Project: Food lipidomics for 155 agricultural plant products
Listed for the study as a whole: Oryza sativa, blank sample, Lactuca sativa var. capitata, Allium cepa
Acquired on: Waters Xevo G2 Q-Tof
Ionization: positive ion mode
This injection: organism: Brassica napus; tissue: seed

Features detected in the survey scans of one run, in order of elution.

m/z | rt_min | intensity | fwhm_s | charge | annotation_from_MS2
988.9216 | 11.09 | 1.7e5 | 11 | 1 | TG 60:2, C63H118O6 [M+NH4]+
1015.0871 | 11.09 | 2.2e4 | 9 | - |
1015.2881 | 11.09 | 2.1e4 | 11 | - |
1015.6406 | 11.09 | 8.6e3 | 13 | - |
1131.0221 | 11.09 | 5.1e3 | 14 | 1 |
659.5901 | 11.09 | 2.4e3 | 11 | - |
1070.9605 | 11.09 | 2.1e3 | 9 | - |
1014.9372 | 11.12 | 3.8e6 | 11 | 1 | TG 62:3, C65H120O6 [M+NH4]+
1055.9632 | 11.12 | 8.9e4 | 11 | 1 | C67H127N2O6+
1015.3306 | 11.12 | 7.1e4 | 7 | - |
1016.3660 | 11.12 | 4.7e4 | 9 | - |
1017.4019 | 11.12 | 2.8e4 | 7 | - |
1016.1003 | 11.12 | 2.7e4 | 9 | - |
1014.7253 | 11.12 | 1.5e4 | 11 | - |
1016.6437 | 11.12 | 1.1e4 | 7 | - |
1017.6643 | 11.12 | 1.0e4 | 11 | - |
962.9059 | 11.12 | 8.7e3 | 13 | 1 |
1018.1828 | 11.12 | 6.8e3 | 7 | - |
1018.4388 | 11.12 | 6.7e3 | 5 | - |
1014.6155 | 11.12 | 6.1e3 | 15 | - |
1016.1861 | 11.12 | 5.9e3 | 11 | - |
1145.0426 | 11.12 | 3.0e3 | 7 | 1 |
997.9126 | 11.12 | 2.4e3 | 5 | 1 |
1131.0513 | 11.12 | 2.0e3 | 13 | - |
1014.5594 | 11.14 | 4.6e3 | 15 | 1 |
1103.8011 | 11.14 | 4.5e3 | 11 | 1 |
1146.0344 | 11.14 | 2.3e3 | 13 | - |
1040.9524 | 11.24 | 4.8e5 | 10 | 1 | C67H126NO6+
1020.8999 | 11.24 | 3.7e3 | 26 | 1 |
1040.7305 | 11.24 | 2.4e3 | 11 | - |
1084.9782 | 11.24 | 2.2e3 | 15 | - |
1081.9805 | 11.27 | 1.4e4 | 10 | 1 |
1046.9085 | 11.31 | 4.4e3 | 8 | - |
1028.9520 | 11.40 | 2.5e4 | 8 | 1 | C66H126NO6+
1002.9367 | 11.44 | 9.7e3 | 8 | 1 |
1066.9678 | 11.44 | 9.4e3 | 9 | 1 |
1045.9093 | 11.47 | 5.4e3 | 9 | - |
1046.9154 | 11.50 | 4.0e3 | 6 | - |
1061.8839 | 11.50 | 2.1e3 | 8 | 1 |
1081.9757 | 11.52 | 9.3e3 | 8 | - |
392.2869 | 11.52 | 2.1e3 | 19 | - |
419.3125 | 11.53 | 6.2e3 | 28 | - |
1054.9684 | 11.54 | 4.5e3 | 7 | - |
188.9582 | 11.56 | 2.0e3 | 59 | - |
1031.9693 | 11.64 | 2.4e3 | 13 | - |
1083.9921 | 11.67 | 1.2e4 | 12 | 1 | C69H131N2O6+
1063.8897 | 11.67 | 2.7e3 | 12 | 1 |
1042.9654 | 11.69 | 4.2e5 | 9 | 1 | C67H128NO6+
1048.9282 | 11.69 | 5.3e3 | 15 | 1 |
1016.9506 | 11.72 | 2.5e5 | 11 | 1 |
1020.9590 | 11.72 | 3.2e3 | 11 | - |
1043.7808 | 11.72 | 2.0e3 | 9 | - |
1057.9798 | 11.75 | 9.9e3 | 12 | 1 |
990.9360 | 11.75 | 8.6e3 | 11 | 1 |
1021.9068 | 11.75 | 4.8e3 | 15 | 1 |
1022.9324 | 11.80 | 2.8e3 | 13 | - |
190.9578 | 11.84 | 2.1e3 | 69 | - |
1068.9828 | 11.88 | 1.2e4 | 10 | 1 | C69H130NO6+
1047.9214 | 11.93 | 6.9e3 | 25 | - |
419.3153 | 11.94 | 5.5e3 | 19 | - |
1056.9834 | 11.98 | 3.3e3 | 17 | - |
399.3440 | 11.98 | 2.3e3 | 15 | - |
1071.9881 | 12.09 | 2.1e3 | 6 | 1 |
1030.9681 | 12.10 | 9.7e3 | 8 | 1 |
1032.9765 | 12.11 | 3.1e3 | 7 | - |
1072.0033 | 12.13 | 1.9e3 | 2 | - |
121.1226 | 12.13 | 2.7e3 | 51 | - |
391.2820 | 12.14 | 9.7e3 | 64 | 1 |
1068.9848 | 12.14 | 5.8e3 | 8 | - |
420.3178 | 12.14 | 2.5e3 | 10 | - |
1069.9899 | 12.17 | 3.7e3 | 9 | - |
188.9582 | 12.17 | 2.2e3 | 57 | - |
427.3719 | 12.19 | 2.2e3 | 3 | - |
419.3129 | 12.19 | 7.2e3 | 42 | - |
392.2851 | 12.19 | 3.3e3 | 12 | - |
399.3460 | 12.22 | 2.0e3 | 16 | - |
170.1288 | 12.23 | 3.8e3 | 107 | - |
427.3763 | 12.24 | 2.0e3 | 4 | - |
1056.9881 | 12.27 | 2.4e3 | 12 | 1 |
1070.9973 | 12.35 | 2.1e4 | 11 | 1 | C69H132NO6+
1044.9809 | 12.46 | 6.7e4 | 11 | 1 | C67H130NO6+
1018.9646 | 12.47 | 3.6e3 | 11 | 1 |
1086.0062 | 12.48 | 6.7e3 | 11 | 1 |
1049.9379 | 12.50 | 4.0e3 | 11 | 1 |
420.3188 | 12.51 | 2.8e3 | 14 | - |
251.1848 | 12.61 | 2.0e3 | 29 | - |
392.2859 | 12.63 | 2.2e3 | 20 | - |
1071.0027 | 12.64 | 3.1e3 | 4 | - |
392.2846 | 12.67 | 1.9e3 | 8 | - |
279.1592 | 12.68 | 1.9e3 | 3 | - |
147.9319 | 12.70 | 2.8e3 | 30 | - |
190.9580 | 12.95 | 2.1e3 | 36 | - |
541.8744 | 12.96 | 2.8e3 | 3 | 1 |
527.8550 | 12.96 | 2.7e3 | 1 | 1 |
146.9809 | 13.24 | 2.4e4 | 37 | - |
144.9827 | 13.25 | 5.1e4 | 36 | - |
145.9856 | 13.28 | 3.0e3 | 29 | - |
105.9544 | 13.29 | 3.0e3 | 30 | - |
103.9562 | 13.29 | 6.8e3 | 32 | - |
171.1495 | 13.35 | 2.0e3 | 52 | - |
188.9578 | 13.83 | 2.2e3 | 53 | - |
